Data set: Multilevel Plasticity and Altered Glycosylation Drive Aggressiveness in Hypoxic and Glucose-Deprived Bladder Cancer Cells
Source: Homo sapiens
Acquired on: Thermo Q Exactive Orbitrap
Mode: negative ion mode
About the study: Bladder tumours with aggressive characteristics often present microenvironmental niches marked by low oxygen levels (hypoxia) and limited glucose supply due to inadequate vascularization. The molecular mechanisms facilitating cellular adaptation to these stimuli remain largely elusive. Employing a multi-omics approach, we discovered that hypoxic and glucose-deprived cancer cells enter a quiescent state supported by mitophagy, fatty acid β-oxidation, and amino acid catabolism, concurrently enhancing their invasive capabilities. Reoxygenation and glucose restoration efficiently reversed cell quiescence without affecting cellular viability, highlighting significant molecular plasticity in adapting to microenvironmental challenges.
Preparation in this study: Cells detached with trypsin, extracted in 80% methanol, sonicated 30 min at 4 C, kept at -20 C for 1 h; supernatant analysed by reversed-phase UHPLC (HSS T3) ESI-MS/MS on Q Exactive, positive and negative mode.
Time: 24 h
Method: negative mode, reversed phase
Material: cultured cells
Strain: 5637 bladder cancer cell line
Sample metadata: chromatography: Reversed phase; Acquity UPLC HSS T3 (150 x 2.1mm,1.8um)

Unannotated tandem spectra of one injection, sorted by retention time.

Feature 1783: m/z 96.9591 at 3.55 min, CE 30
m/z	Relative
78.9579	560
79.9562	57
96.9591	999

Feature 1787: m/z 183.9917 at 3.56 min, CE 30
m/z	Relative
57.9744	85
61.9871	103
68.9946	951
69.9980	286
112.9848	999
113.9882	869
114.9887	124
140.9438	36
156.9483	37
164.9815	24

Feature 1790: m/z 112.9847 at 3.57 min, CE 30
m/z	Relative
68.9946	999
112.9849	23

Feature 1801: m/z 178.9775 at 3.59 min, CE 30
m/z	Relative
90.9971	758
104.9272	56
134.9874	999
150.9540	29
178.9773	90

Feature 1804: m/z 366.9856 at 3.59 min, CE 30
m/z	Relative
51.8983	22
61.9293	24
68.9945	139
112.9848	999
132.9917	56
144.1449	33
146.9860	29
164.9301	33
164.9783	43
165.0313	36
182.9885	581
224.1181	38
274.9647	30
341.1133	32
341.3470	37

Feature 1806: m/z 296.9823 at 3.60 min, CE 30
m/z	Relative
68.9946	568
87.9241	37
94.9158	26
112.9848	999
118.1560	20
135.9123	39
136.9094	21
155.8463	23
164.9804	46
182.9543	27
184.9917	23

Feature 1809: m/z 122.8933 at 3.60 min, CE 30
m/z	Relative
78.9969	537
87.9243	165
94.9920	230
95.0129	150
102.1379	88
122.8936	999

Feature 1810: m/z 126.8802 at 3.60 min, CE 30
m/z	Relative
52.7620	65
54.2665	50
54.7391	58
63.1583	66
68.3501	62
84.2179	66
104.3823	77
126.8802	999

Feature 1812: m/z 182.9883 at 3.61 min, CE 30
m/z	Relative
68.9945	577
112.9847	999

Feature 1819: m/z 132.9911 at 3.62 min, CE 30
m/z	Relative
68.9945	999
112.9847	295

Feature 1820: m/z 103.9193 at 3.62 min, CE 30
m/z	Relative
50.5704	17
57.7817	17
64.3501	24
66.8764	21
69.5942	21
87.9241	45
95.5740	20
103.9194	999

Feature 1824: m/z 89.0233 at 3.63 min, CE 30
m/z	Relative
51.2660	11
53.1752	11
71.0131	22
82.4777	14
85.5934	14
87.0077	19
89.0234	999

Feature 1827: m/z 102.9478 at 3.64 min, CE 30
m/z	Relative
59.0125	138
87.9243	999
98.9424	110

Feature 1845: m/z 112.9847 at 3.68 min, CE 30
m/z	Relative
68.9945	999
112.9848	32

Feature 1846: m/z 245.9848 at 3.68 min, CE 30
m/z	Relative
61.9872	999

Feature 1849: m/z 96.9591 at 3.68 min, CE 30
m/z	Relative
78.9580	518
79.9563	49
96.9592	999

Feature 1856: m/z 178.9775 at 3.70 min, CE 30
m/z	Relative
90.9970	656
104.9272	60
134.9872	999
178.9775	97

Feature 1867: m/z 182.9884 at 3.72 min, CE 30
m/z	Relative
68.9945	588
94.9159	24
112.9846	999

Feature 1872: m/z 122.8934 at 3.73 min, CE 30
m/z	Relative
51.9188	72
55.9358	92
55.9385	82
78.9969	982
87.9241	215
94.0290	96
94.9920	388
95.0129	174
122.8935	999

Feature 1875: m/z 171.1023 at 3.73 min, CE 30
m/z	Relative
61.9870	58
124.8904	366
126.8801	999
127.1119	21
127.8806	23
171.1020	269

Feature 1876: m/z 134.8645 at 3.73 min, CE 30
m/z	Relative
51.0775	13
90.9237	69
90.9972	127
91.9220	32
134.8647	999

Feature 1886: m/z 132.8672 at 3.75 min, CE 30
m/z	Relative
61.9870	15
68.9946	676
112.9845	242
115.0033	15
132.8671	999

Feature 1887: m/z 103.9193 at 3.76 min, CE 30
m/z	Relative
56.5998	21
71.7148	23
84.9536	25
87.9242	115
103.9192	999

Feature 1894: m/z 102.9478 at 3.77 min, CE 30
m/z	Relative
56.9356	96
59.0125	106
78.0891	76
80.0638	82
87.9244	999

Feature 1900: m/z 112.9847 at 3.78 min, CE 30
m/z	Relative
68.9946	999
112.9845	26

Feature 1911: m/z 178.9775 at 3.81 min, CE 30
m/z	Relative
90.9971	671
104.9272	76
134.9873	999
178.9778	102

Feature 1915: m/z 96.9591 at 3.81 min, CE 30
m/z	Relative
78.9579	462
79.9563	42
96.9591	999

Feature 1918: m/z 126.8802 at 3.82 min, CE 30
m/z	Relative
50.2043	51
60.6652	53
62.5713	50
68.4219	57
86.0749	58
126.8802	999

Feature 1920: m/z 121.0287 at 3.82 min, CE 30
m/z	Relative
61.9873	36
62.0890	28
93.0334	159
99.1296	34
121.0286	999

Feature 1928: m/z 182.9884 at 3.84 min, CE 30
m/z	Relative
68.9945	570
94.9160	98
112.9846	999
138.9061	43
138.9640	46
154.9598	33

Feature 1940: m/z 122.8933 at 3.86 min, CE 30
m/z	Relative
78.9969	717
87.9243	163
94.9920	187
95.0126	128
122.8935	999

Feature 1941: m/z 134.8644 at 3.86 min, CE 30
m/z	Relative
90.9235	26
90.9971	156
100.8807	17
134.8646	999

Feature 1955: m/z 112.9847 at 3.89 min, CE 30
m/z	Relative
68.9946	999
112.9846	39

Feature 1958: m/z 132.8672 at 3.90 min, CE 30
m/z	Relative
52.9905	12
68.9946	259
85.0808	13
112.9847	100
132.8672	999

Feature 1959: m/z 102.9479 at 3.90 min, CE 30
m/z	Relative
56.0138	100
59.0130	113
87.9242	999

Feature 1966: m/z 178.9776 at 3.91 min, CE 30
m/z	Relative
90.9971	700
104.9270	59
134.9873	999
178.9773	101

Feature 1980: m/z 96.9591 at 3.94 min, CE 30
m/z	Relative
78.9579	476
79.9561	49
96.9591	999

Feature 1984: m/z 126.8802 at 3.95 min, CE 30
m/z	Relative
75.0893	49
83.0492	85
126.8805	999

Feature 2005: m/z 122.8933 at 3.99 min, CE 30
m/z	Relative
78.9970	782
84.8833	90
87.9241	182
94.9801	124
94.9920	219
95.0128	235
97.9639	103
105.9348	103
122.8935	999

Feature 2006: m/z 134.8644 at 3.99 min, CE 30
m/z	Relative
90.9235	25
90.9973	129
91.9220	14
134.8647	999

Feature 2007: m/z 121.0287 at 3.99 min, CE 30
m/z	Relative
52.1785	31
61.9871	35
74.8620	35
93.0333	165
113.2631	38
121.0287	999

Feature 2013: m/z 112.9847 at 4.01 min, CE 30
m/z	Relative
68.9946	999
112.9846	32

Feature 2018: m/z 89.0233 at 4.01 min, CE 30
m/z	Relative
53.5348	16
74.8418	18
89.0233	999

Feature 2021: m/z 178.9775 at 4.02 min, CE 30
m/z	Relative
90.9971	664
104.9272	63
134.9873	999
178.9773	108

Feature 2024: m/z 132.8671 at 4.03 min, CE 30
m/z	Relative
65.8235	14
68.9945	182
81.4777	18
81.8033	14
112.9848	63
119.6761	17
128.6339	15
132.8671	999

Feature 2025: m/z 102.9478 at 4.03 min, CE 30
m/z	Relative
58.5077	120
59.0124	153
60.2473	118
60.5708	101
87.9243	999

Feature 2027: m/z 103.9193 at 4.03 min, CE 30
m/z	Relative
81.0545	19
86.0988	18
87.9243	113
103.9192	999

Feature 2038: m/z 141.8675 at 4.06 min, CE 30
m/z	Relative
123.9013	318
126.0748	39
141.8676	999

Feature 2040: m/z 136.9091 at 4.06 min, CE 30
m/z	Relative
65.0606	22
76.9188	23
87.9242	51
92.9190	999
93.0336	194
108.0209	95
108.9361	30

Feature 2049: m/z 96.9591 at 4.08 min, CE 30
m/z	Relative
78.9579	458
79.9562	62
96.9591	999

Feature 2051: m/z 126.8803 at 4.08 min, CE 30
m/z	Relative
55.7557	36
84.9963	42
92.6279	58
119.7388	50
126.8803	999
